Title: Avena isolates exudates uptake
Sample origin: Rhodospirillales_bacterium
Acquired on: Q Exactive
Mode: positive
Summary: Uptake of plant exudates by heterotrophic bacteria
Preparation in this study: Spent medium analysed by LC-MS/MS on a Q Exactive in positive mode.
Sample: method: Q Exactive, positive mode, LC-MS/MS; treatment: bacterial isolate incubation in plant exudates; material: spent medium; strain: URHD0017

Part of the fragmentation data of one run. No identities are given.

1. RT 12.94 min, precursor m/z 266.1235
strong (>30%): 248.114
medium (5-30%): 182.082 230.103 249.117 266.124
weak (<5%): 98.061

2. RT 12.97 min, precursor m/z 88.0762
strong (>30%): 88.076
medium (5-30%): 70.066 72.045 72.082

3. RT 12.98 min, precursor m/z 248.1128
strong (>30%): 248.113
medium (5-30%): 86.061 98.061 116.071 182.082 230.103
weak (<5%): 87.045 97.029 104.071 127.040 161.097 194.082 212.093

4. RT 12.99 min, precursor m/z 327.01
strong (>30%): 98.985 174.993
medium (5-30%): 251.001

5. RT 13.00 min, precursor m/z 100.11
strong (>30%): 59.061 83.086
medium (5-30%): 55.055 100.113

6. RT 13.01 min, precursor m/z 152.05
strong (>30%): 152.048
medium (5-30%): 58.066 59.074 134.060
weak (<5%): 50.917 89.061 100.929 106.046 124.076 144.899

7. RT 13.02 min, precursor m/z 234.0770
strong (>30%): 144.994 234.077
medium (5-30%): 112.074

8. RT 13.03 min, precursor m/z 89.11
strong (>30%): 70.066 72.045 72.082
medium (5-30%): 71.069

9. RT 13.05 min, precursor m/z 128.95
strong (>30%): 128.954
medium (5-30%): 62.983
weak (<5%): 83.086 92.127 112.076

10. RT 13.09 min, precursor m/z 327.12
strong (>30%): 98.985 174.993 309.107 327.117
medium (5-30%): 208.059 251.001
weak (<5%): 225.085 310.110

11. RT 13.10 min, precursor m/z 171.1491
strong (>30%): 89.072 171.150
medium (5-30%): 72.045 83.087

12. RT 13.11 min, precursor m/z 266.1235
strong (>30%): 248.114
medium (5-30%): 182.082 230.103 266.124

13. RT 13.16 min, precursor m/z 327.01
strong (>30%): 98.985 174.993 309.107
medium (5-30%): 208.059 225.085 251.001

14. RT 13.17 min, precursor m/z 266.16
strong (>30%): 248.113 266.160
weak (<5%): 230.104 249.117

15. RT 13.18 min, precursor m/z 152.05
strong (>30%): 152.048
medium (5-30%): 58.066 59.074 134.061
weak (<5%): 59.007 70.047 89.060 149.912

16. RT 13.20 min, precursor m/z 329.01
strong (>30%): 98.985 174.993
medium (5-30%): 176.990 252.998

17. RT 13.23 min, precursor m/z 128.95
strong (>30%): 128.954
medium (5-30%): 55.055 62.983 112.076

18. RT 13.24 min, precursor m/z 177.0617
strong (>30%): 61.041
medium (5-30%): 74.025 88.023 98.985 117.030 118.087 134.056 149.024

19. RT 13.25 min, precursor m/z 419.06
strong (>30%): 160.994 221.026
medium (5-30%): 359.031 419.063
weak (<5%): 117.988 149.024

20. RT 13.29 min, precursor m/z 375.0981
strong (>30%): 83.022 199.044
medium (5-30%): 139.012 161.052 215.074 233.085

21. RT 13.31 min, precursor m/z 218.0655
strong (>30%): 200.056 218.067
medium (5-30%): 155.070 182.045
weak (<5%): 88.023 102.055 111.045 154.050 173.081

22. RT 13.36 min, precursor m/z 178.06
strong (>30%): 61.041
medium (5-30%): 74.025 117.030 134.056
weak (<5%): 88.022

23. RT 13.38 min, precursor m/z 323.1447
strong (>30%): 186.077 211.109 269.114 305.136 323.146
medium (5-30%): 56.050 97.043 134.161 190.054 190.912

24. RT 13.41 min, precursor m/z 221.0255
strong (>30%): 117.988 160.994
medium (5-30%): 87.978 105.004 142.983 221.026
weak (<5%): 62.983

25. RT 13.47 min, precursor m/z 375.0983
strong (>30%): 83.023 199.045
medium (5-30%): 139.012 215.074 233.086
weak (<5%): 161.053

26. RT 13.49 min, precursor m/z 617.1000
strong (>30%): 221.026 419.064
medium (5-30%): 160.994 320.983 359.031 557.064 617.100
weak (<5%): 225.795 359.071 363.687 396.264

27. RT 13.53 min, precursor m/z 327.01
strong (>30%): 98.985 174.993
medium (5-30%): 251.000 309.106
weak (<5%): 237.085

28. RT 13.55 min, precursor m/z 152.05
strong (>30%): 152.048
medium (5-30%): 58.066 59.074
weak (<5%): 89.061 134.060

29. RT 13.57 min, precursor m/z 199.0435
strong (>30%): 83.022
medium (5-30%): 74.097 139.012
weak (<5%): 100.076

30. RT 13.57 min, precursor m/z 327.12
strong (>30%): 98.985 327.117
medium (5-30%): 174.993 251.001 309.106
weak (<5%): 233.038 237.085

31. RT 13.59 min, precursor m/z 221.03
strong (>30%): 117.988 160.994
medium (5-30%): 87.978 105.004 142.983 221.027

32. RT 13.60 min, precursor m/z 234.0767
strong (>30%): 144.993 234.077
medium (5-30%): 62.983 88.022 112.074 192.786
weak (<5%): 59.978 202.813

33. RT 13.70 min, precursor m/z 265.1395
strong (>30%): 86.061 229.119 247.130 265.141
medium (5-30%): 113.932 181.098 184.975 223.978 241.988 248.112

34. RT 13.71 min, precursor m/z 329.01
strong (>30%): 98.985 174.992
medium (5-30%): 176.990 252.997

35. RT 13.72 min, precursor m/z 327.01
strong (>30%): 98.985 174.993
medium (5-30%): 251.000 309.106

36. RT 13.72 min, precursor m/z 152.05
strong (>30%): 152.048
medium (5-30%): 58.066 59.074
weak (<5%): 82.106 89.061 107.086 134.060

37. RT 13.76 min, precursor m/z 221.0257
strong (>30%): 117.988 160.994
medium (5-30%): 62.983 87.978 105.004 205.159
weak (<5%): 142.983

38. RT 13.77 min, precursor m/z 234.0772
strong (>30%): 144.993 234.077
medium (5-30%): 112.074
weak (<5%): 128.954

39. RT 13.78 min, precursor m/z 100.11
strong (>30%): 59.061 83.086
medium (5-30%): 55.055 100.113

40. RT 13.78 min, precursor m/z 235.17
strong (>30%): 144.994 235.170
medium (5-30%): 128.954
weak (<5%): 57.071 79.971 84.100 112.074 179.107 212.848

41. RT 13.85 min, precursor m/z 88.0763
strong (>30%): 88.077
medium (5-30%): 70.066 72.082
weak (<5%): 72.045

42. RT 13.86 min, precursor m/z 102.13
strong (>30%): 59.061 102.129
medium (5-30%): 58.066 74.061 74.098 84.045
weak (<5%): 56.051 60.046 99.009

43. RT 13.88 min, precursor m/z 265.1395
strong (>30%): 86.061 181.097 229.119 247.130 265.140
medium (5-30%): 164.071 194.082 241.988 248.113
weak (<5%): 212.093 230.122

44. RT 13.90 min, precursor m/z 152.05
strong (>30%): 152.048
medium (5-30%): 58.066 59.074
weak (<5%): 78.925 134.060

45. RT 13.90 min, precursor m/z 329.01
strong (>30%): 98.985 174.993
medium (5-30%): 176.989 251.000 252.997

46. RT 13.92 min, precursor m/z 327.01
strong (>30%): 98.985 174.993
medium (5-30%): 251.000

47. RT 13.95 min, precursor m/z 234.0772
strong (>30%): 144.994 234.078
medium (5-30%): 112.074 128.954
weak (<5%): 104.993

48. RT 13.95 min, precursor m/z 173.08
strong (>30%): 173.079
medium (5-30%): 89.072 90.075 114.056 130.051 155.070
weak (<5%): 57.071 63.948

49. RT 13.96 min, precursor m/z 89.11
strong (>30%): 70.066 72.045 72.082
medium (5-30%): 71.069

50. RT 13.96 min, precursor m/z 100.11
strong (>30%): 59.061 83.087
medium (5-30%): 55.055 100.113

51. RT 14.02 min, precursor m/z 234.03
strong (>30%): 104.993 144.993
medium (5-30%): 62.983 112.074 174.014 216.024

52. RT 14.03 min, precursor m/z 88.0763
strong (>30%): 88.077
medium (5-30%): 70.066 72.082
weak (<5%): 72.045

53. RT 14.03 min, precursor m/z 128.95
strong (>30%): 84.045
medium (5-30%): 62.983

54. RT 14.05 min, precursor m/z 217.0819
strong (>30%): 102.056 189.088
medium (5-30%): 111.045 143.082 155.070 171.077 173.082 199.072 217.083

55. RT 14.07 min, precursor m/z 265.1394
strong (>30%): 86.061 181.097 229.119 241.989 247.129 265.141
medium (5-30%): 152.149 212.092 215.146 217.168 248.112 256.004

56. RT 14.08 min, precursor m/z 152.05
strong (>30%): 152.048
medium (5-30%): 58.066 59.074
weak (<5%): 86.018 89.061 134.061

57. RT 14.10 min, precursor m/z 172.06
strong (>30%): 72.045 84.045 89.072 130.050
medium (5-30%): 83.087 98.985 102.056

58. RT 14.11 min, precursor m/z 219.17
strong (>30%): 190.091 191.092
medium (5-30%): 70.024 76.875 102.056 103.060 147.008 154.865 171.080 203.144

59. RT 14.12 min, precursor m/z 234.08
strong (>30%): 144.994 234.078
medium (5-30%): 104.993 112.074
weak (<5%): 174.014 216.025

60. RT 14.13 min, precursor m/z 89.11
strong (>30%): 70.066 72.045 72.082
medium (5-30%): 71.069

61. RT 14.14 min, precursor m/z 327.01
strong (>30%): 98.985 174.993
medium (5-30%): 251.000

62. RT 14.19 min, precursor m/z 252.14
strong (>30%): 98.985 104.108
medium (5-30%): 59.050 212.054
weak (<5%): 69.034 91.895 144.007 176.036 217.914

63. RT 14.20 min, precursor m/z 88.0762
strong (>30%): 88.077
medium (5-30%): 70.066 72.082
weak (<5%): 72.045

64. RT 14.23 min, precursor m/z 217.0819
strong (>30%): 102.056 189.088
medium (5-30%): 58.066 143.082 171.077 173.081 198.975 217.083
weak (<5%): 155.070 190.090 199.072

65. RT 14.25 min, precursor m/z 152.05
strong (>30%): 152.048
medium (5-30%): 58.066 59.074
weak (<5%): 66.960 89.061 124.133 134.060

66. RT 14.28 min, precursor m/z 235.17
strong (>30%): 144.993 235.170
medium (5-30%): 112.074 128.954
weak (<5%): 57.071 80.871 145.996 146.989 179.107 195.005

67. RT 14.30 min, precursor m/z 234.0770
strong (>30%): 144.993 234.078
medium (5-30%): 112.074

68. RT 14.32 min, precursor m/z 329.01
strong (>30%): 98.985
medium (5-30%): 174.993 176.990 252.998
weak (<5%): 251.002

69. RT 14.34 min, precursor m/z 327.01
strong (>30%): 98.985 174.993
medium (5-30%): 251.001

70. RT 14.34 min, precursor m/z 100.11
strong (>30%): 59.061 83.086
medium (5-30%): 55.055 100.113

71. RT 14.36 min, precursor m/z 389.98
strong (>30%): 149.024 389.985
medium (5-30%): 71.087 167.034
weak (<5%): 57.071 345.994

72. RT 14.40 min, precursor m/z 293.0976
strong (>30%): 160.061
medium (5-30%): 132.066 293.099
weak (<5%): 161.064

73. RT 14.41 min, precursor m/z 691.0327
strong (>30%): 346.021 691.034
medium (5-30%): 302.031 407.260 430.197 626.490
weak (<5%): 54.035 58.933 111.924

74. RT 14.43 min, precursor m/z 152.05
strong (>30%): 152.048
medium (5-30%): 58.066 59.074
weak (<5%): 89.060 117.013 134.061
